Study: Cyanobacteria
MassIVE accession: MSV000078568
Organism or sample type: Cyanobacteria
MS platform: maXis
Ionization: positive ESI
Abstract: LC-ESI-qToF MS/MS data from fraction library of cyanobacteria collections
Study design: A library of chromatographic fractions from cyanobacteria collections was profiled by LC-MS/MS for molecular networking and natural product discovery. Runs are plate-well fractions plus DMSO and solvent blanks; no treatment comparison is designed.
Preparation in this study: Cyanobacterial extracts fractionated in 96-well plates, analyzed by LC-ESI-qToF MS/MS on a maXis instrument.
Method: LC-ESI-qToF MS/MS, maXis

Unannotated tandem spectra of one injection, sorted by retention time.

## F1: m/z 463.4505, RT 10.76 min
125.867:305 140.139:312 174.942:298 185.129:305 212.235:354 226.949:999 237.162:326 283.175:305 337.777:451 357.782:347 362.325:298 363.334:333 364.351:298 459.385:333

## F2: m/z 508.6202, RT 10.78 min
113.057:275 226.950:999 226.984:359 246.169:269 256.261:696 256.300:488 257.303:376 270.312:269 285.295:258 343.153:314 374.897:269 441.303:264 474.801:269 506.550:348

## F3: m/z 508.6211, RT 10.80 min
184.190:505 226.950:920 255.998:483 256.261:774 256.293:494 257.264:999 284.333:617 371.146:483 438.250:483 442.301:617 462.378:483 505.285:483 506.255:494 506.540:606

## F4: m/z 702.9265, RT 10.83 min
133.988:117 158.961:370 226.948:999 362.926:318 430.914:556 430.969:171 456.224:111 460.387:115 466.545:107 498.899:210 500.872:113 566.892:250 657.284:147 701.422:137

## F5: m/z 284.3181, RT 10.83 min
111.901:853 127.145:999 217.072:749

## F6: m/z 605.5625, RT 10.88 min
132.987:626 158.960:650 164.100:554 235.134:698 238.254:602 336.917:554 389.276:698 404.918:626 451.370:554 472.890:987 531.245:566 540.941:542 597.724:674 603.432:999

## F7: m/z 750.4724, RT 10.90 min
693.349:33 709.383:999 710.385:389 711.383:453 712.384:201 713.391:33

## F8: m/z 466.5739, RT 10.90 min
174.990:571 204.137:545 206.905:571 214.247:545 226.950:740 242.283:999 243.281:934 256.271:740 338.228:545 344.025:597 425.337:610 449.217:545 463.405:688 463.774:675

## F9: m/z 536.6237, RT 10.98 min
158.965:679 178.988:551 245.127:551 262.176:551 279.206:615 282.274:653 284.295:999 335.352:564 404.819:564 407.309:564 453.779:781 454.793:564 533.324:679 534.597:679

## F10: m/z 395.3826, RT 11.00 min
137.130:345 158.963:999 168.065:410 196.991:315 199.895:315 221.967:286 226.948:737 282.822:321 352.802:398 361.079:292 380.384:279 392.319:357 393.207:625 393.291:643

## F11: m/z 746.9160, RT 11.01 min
158.963:21 226.953:25 430.905:25 693.351:57 694.341:35 709.377:999 710.381:365 711.376:314

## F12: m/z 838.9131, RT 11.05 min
158.963:232 226.949:999 227.951:104 228.979:75 320.222:71 362.925:127 383.287:84 430.915:182 498.903:115 566.884:176 634.878:88 702.862:149 770.845:92 774.763:74

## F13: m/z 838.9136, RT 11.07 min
158.962:136 226.950:999 227.956:108 294.939:95 362.923:131 430.917:86 502.886:69 566.891:152 576.541:82 634.873:204 702.864:237 735.369:70 770.838:147 783.807:77

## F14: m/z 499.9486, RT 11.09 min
55.896:96 112.114:136 158.962:257 226.950:999 230.931:85 294.934:138 298.982:96 320.868:134 362.931:114 388.845:127 430.903:244 496.573:139 497.296:87 498.273:129

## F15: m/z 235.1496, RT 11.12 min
121.030:361 122.053:361 126.096:287 135.049:410 162.987:295 172.972:320 184.893:320 212.897:500 215.883:352 217.037:361 229.036:328 233.114:999

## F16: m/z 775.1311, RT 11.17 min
83.930:48 132.088:48 132.994:46 147.114:68 158.959:128 226.947:242 373.267:999 374.269:363 375.278:60 417.015:56 447.892:48 469.966:47 772.861:48 773.361:85

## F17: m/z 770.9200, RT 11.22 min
158.962:319 226.951:999 227.952:200 362.921:315 373.267:340 374.272:159 430.907:317 498.906:317 499.900:125 499.931:117 566.884:261 634.881:125 702.859:123 768.625:119

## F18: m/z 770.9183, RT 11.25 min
158.961:334 200.947:109 226.950:803 362.923:466 373.271:615 430.914:926 431.907:149 473.074:119 498.904:999 566.893:685 567.892:131 634.872:399 635.883:124 672.441:85

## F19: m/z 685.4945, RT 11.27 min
138.071:194 158.964:441 177.115:225 226.949:999 263.118:209 359.210:194 362.921:232 430.908:449 529.285:252 558.837:197 616.588:194 617.305:201 618.754:194 682.481:194

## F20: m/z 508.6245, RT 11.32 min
124.046:619 200.856:675 209.149:746 226.949:999 240.268:788 251.124:661 256.298:647 276.313:647 371.156:900 372.153:633 407.449:605 419.363:647 466.494:605 506.415:633

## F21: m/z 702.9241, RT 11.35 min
158.962:244 226.949:999 362.927:391 363.930:79 430.913:555 431.914:112 498.898:426 566.898:229 634.869:87 669.476:111 669.956:93 670.481:83 700.641:84 701.410:111

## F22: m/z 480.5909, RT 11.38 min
175.034:735 212.195:735 226.256:999 226.950:999 228.276:924 242.279:810 256.317:924 270.312:716 366.944:792 372.182:829 415.287:829 418.937:773 441.300:829 463.435:848

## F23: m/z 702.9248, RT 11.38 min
158.961:383 226.950:994 227.957:84 229.089:99 294.945:209 308.234:82 362.336:133 362.925:395 366.365:87 430.914:999 498.905:354 566.899:166 663.453:89 700.507:149

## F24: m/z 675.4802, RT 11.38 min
200.949:557 226.949:999 252.882:696 362.921:911 376.175:569 404.928:886 409.305:645 420.217:632 438.499:734 472.901:797 474.205:557 503.783:557 640.455:671 642.936:595

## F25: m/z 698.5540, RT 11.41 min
125.024:90 158.962:172 226.949:999 294.932:106 309.355:114 340.345:92 362.921:228 371.151:95 414.782:90 430.917:407 498.906:133 566.885:345 681.579:90 696.622:127

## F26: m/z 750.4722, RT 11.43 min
227.001:372 228.001:124 345.317:78 363.013:150 389.435:80 442.985:92 500.016:81 653.496:80 709.547:999 710.553:488 711.547:711 712.550:270 747.023:125 748.027:95

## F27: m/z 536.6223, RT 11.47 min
184.931:681 200.999:666 218.245:651 318.881:636 326.033:666 367.014:681 467.430:787 469.915:621 473.527:711 520.673:999 521.561:726 534.331:636 534.501:772 534.700:833

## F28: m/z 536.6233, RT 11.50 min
159.001:494 189.023:561 276.998:449 277.253:471 318.871:573 336.888:471 363.007:449 381.253:494 471.909:505 493.270:999 520.658:471 534.558:483 534.686:864 534.968:494

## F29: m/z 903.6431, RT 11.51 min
226.917:86 227.004:999 363.015:231 431.022:410 492.366:113 505.364:113 520.374:91 521.385:96 547.383:95 567.041:155 635.030:169 703.035:127 771.050:175 886.835:101

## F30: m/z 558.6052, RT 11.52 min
158.967:799 218.919:714 226.947:980 320.865:647 330.843:542 362.939:771 364.927:466 390.017:514 413.954:485 480.538:523 500.903:457 526.301:552 555.842:495 556.554:999

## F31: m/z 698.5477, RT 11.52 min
62.086:113 158.962:212 218.920:91 226.950:999 292.996:128 294.935:103 352.319:91 362.923:227 430.917:645 463.209:115 498.911:239 566.890:352 629.288:99 630.577:132

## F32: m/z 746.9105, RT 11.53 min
106.946:68 158.972:72 200.948:71 226.953:108 321.147:104 336.934:101 430.921:87 446.886:68 577.862:77 647.873:68 693.343:104 709.379:999 710.389:342 711.390:241

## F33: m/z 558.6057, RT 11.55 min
158.961:314 226.948:564 227.936:207 294.936:218 330.844:228 352.890:443 354.912:214 362.926:467 420.885:252 430.913:999 499.276:221 555.018:204 556.347:339 556.792:204

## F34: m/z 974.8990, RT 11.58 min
140.127:111 158.960:164 226.948:999 294.931:144 362.924:368 381.079:113 430.904:425 438.500:271 466.535:134 494.565:251 495.558:150 702.861:267 770.841:241 838.843:142

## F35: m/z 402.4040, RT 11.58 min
132.073:306 132.987:419 150.088:999 151.089:378 265.946:306 283.270:346 284.256:298 294.915:282 343.218:314 363.328:330 399.321:371 400.304:540

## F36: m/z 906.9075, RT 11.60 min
226.949:999 227.952:131 362.919:245 424.361:110 430.909:243 431.916:171 453.477:138 498.896:166 508.572:104 566.888:207 634.874:324 702.861:271 770.841:340 904.564:121

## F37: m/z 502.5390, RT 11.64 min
158.963:353 184.886:287 226.950:999 227.953:268 228.952:202 252.872:191 259.041:165 299.026:162 301.178:173 320.858:385 364.933:252 388.839:178 499.373:167 500.520:667

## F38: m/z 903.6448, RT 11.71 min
159.004:222 227.006:999 295.010:104 363.019:211 431.021:203 436.960:96 520.361:99 567.035:136 593.475:104 604.940:85 608.426:118 635.036:190 703.042:115 771.051:195

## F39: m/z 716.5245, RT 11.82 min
226.948:999 227.956:146 235.125:197 242.918:141 310.917:159 367.189:154 379.921:178 430.904:382 447.896:321 460.214:234 515.891:151 566.875:258 575.399:154 714.564:181

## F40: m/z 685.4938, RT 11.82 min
156.915:387 158.962:576 226.944:999 294.926:357 362.928:518 374.309:335 376.318:328 378.890:365 422.882:379 430.905:321 481.152:372 521.171:350 521.575:328 682.632:365

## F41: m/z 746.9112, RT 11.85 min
226.949:312 331.260:90 446.941:90 472.915:119 542.920:123 608.896:89 653.308:89 656.795:94 709.377:999 710.393:293 711.378:246 726.573:115 744.501:104 744.832:129

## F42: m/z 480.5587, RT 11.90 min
100.131:817 149.101:963 151.147:745 217.204:745 305.167:817 320.013:654 327.064:999 342.100:727 344.693:817 400.763:654 445.492:763 465.478:672 478.723:690 478.773:963

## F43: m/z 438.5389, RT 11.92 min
100.086:874 158.977:874 175.993:895 185.979:812 207.961:916 227.065:791 300.275:833 301.326:916 303.336:729 321.037:999 371.349:874 401.197:729 431.121:833

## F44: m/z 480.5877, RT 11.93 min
207.003:564 227.072:757 345.155:757 364.120:677 373.661:628 377.832:645 412.319:628 413.310:596 414.469:564 448.485:934 458.473:612 475.531:596 478.772:999 479.013:677

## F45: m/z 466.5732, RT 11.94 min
129.073:495 159.043:817 209.181:339 227.065:391 278.948:304 341.140:313 351.659:417 353.076:382 354.004:330 363.112:400 367.079:391 395.061:373 438.337:408 464.756:999

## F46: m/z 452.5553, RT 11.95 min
135.074:432 209.140:444 227.060:432 261.146:469 318.086:999 323.320:728 386.321:691 392.296:444 413.421:469 413.474:518 414.466:432 418.953:444 450.436:493

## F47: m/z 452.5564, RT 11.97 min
159.040:726 227.069:872 254.014:945 261.152:908 296.345:690 319.020:781 335.029:963 343.301:709 413.470:545 430.229:999 434.709:799 437.769:763

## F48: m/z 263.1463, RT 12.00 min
113.943:103 136.178:146 191.070:109 194.209:106 204.983:112 217.227:120 229.958:100 239.962:100 242.989:123 261.255:999

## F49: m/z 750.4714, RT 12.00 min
159.037:171 198.230:124 227.059:120 326.311:122 363.106:131 559.780:126 693.703:160 709.730:999 710.731:739 711.732:517 712.733:246 747.215:189 748.005:138 748.219:268

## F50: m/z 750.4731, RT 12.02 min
227.007:190 322.323:76 431.030:98 440.082:80 447.260:99 709.553:999 709.728:96 710.559:378 711.554:389 712.549:76 712.586:81 736.555:86 747.025:156 748.018:102

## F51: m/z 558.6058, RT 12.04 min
159.003:999 162.980:604 190.110:481 216.036:493 330.932:481 352.984:962 438.818:703 493.388:716 545.427:555 555.534:604 555.646:506 555.989:641 556.543:654 556.657:666

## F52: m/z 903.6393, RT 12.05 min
159.002:214 227.007:999 295.009:143 363.015:150 431.019:260 499.021:289 543.365:137 547.423:192 635.030:375 661.462:146 703.047:273 771.039:298 777.583:137 843.797:135

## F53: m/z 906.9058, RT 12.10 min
226.949:999 294.935:117 362.928:246 430.913:100 498.891:167 522.222:110 634.876:213 635.883:124 661.298:79 702.862:106 770.849:249 838.867:108 903.560:110 904.548:110

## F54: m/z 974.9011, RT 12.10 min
158.963:242 226.950:999 227.945:139 294.936:194 362.925:252 363.922:141 430.912:223 494.562:290 498.913:172 566.885:226 702.865:347 770.847:201 771.845:120 838.833:368

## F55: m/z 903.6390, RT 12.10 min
158.961:150 226.950:999 294.933:94 362.926:398 430.912:300 522.239:102 576.273:90 596.242:105 609.250:88 634.873:169 661.301:167 702.864:245 770.857:194 838.818:84

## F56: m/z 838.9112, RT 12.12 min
158.962:184 214.133:73 226.950:999 227.952:128 362.922:189 363.921:66 430.911:154 430.976:70 431.909:91 498.906:128 566.894:361 634.878:262 702.869:249 770.858:195

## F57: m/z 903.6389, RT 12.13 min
158.960:208 226.951:999 294.943:156 362.926:336 430.917:279 498.900:309 566.885:164 575.262:136 576.259:190 626.281:158 634.878:269 702.868:245 770.863:396 838.845:140

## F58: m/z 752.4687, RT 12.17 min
158.962:115 189.069:111 226.950:234 243.945:113 362.929:134 430.925:155 495.402:138 533.470:107 697.466:113 709.378:999 709.533:151 710.387:411 711.371:530 712.384:234

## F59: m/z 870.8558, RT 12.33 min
158.964:148 226.951:999 311.925:105 318.878:110 362.928:287 430.913:181 431.918:110 498.917:110 518.398:99 566.892:172 593.280:164 596.768:99 778.788:105 868.549:159

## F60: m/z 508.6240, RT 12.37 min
149.129:328 227.002:999 228.288:372 337.178:365 363.021:357 371.245:510 416.978:335 439.248:540 443.076:335 451.902:386 453.953:357 474.908:343 503.001:350 506.651:642

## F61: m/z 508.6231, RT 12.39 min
226.766:964 230.856:719 243.052:736 329.390:999 371.382:683 398.267:719 438.705:719 439.352:876 451.998:719 461.508:789 475.699:719 505.671:719 505.729:789 505.774:719

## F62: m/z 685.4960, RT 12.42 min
91.000:523 226.999:570 250.252:732 295.013:570 337.006:534 363.011:802 369.342:616 420.929:557 499.024:999 511.505:557 647.710:570 650.540:593 655.974:662 675.589:557

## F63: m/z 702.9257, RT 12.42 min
158.999:871 159.031:83 227.004:999 295.012:152 363.011:225 431.017:945 432.032:117 433.025:97 439.304:73 495.377:132 499.015:243 567.021:236 635.021:116 663.607:87

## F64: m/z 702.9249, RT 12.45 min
159.002:296 227.006:999 363.012:211 431.018:617 432.022:81 495.384:122 499.019:235 500.019:69 551.454:105 567.028:134 635.037:66 663.616:182 685.597:73 700.752:105

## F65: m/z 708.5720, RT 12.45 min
227.006:98 363.017:89 384.231:85 439.308:377 495.385:999 496.392:354 497.388:87 551.460:474 552.465:166 607.540:130 608.532:90 663.615:431 664.616:276 665.621:72

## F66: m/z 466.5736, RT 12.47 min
89.088:450 217.149:411 227.003:999 228.012:431 235.179:421 252.940:401 264.997:392 356.240:480 363.014:696 435.829:441 447.538:392 449.925:421 463.415:372 464.838:392

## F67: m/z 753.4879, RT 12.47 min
227.002:212 363.016:113 431.027:113 538.586:93 635.069:87 685.599:999 686.605:544 687.607:151 693.515:142 709.552:187 710.554:172 711.546:246 749.673:116 750.718:87

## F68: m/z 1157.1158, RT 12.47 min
159.004:85 227.002:127 363.015:85 431.023:85 472.725:51 494.685:999 495.686:473 496.690:148 499.027:93 534.947:48 685.598:81 686.608:59 747.688:45 1021.205:48

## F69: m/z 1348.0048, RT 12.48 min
220.196:27 227.005:38 431.017:62 537.057:27 598.416:27 621.060:32 635.046:33 643.186:29 676.762:27 681.472:27 685.602:999 686.607:625 687.611:83 918.980:31

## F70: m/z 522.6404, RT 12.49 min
184.887:416 218.924:265 226.949:999 270.309:270 271.303:346 320.865:470 330.846:534 330.939:270 357.146:302 362.931:313 368.138:276 519.570:297 519.821:297 520.576:502

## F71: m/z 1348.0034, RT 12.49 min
226.953:50 430.903:24 685.435:999 686.438:533 687.441:177 688.442:24 726.451:26 1280.839:24 1338.751:25

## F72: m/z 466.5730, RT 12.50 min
158.960:397 226.952:999 242.284:419 292.965:387 301.181:387 336.038:408 399.701:397 400.956:526 430.909:483 464.537:429
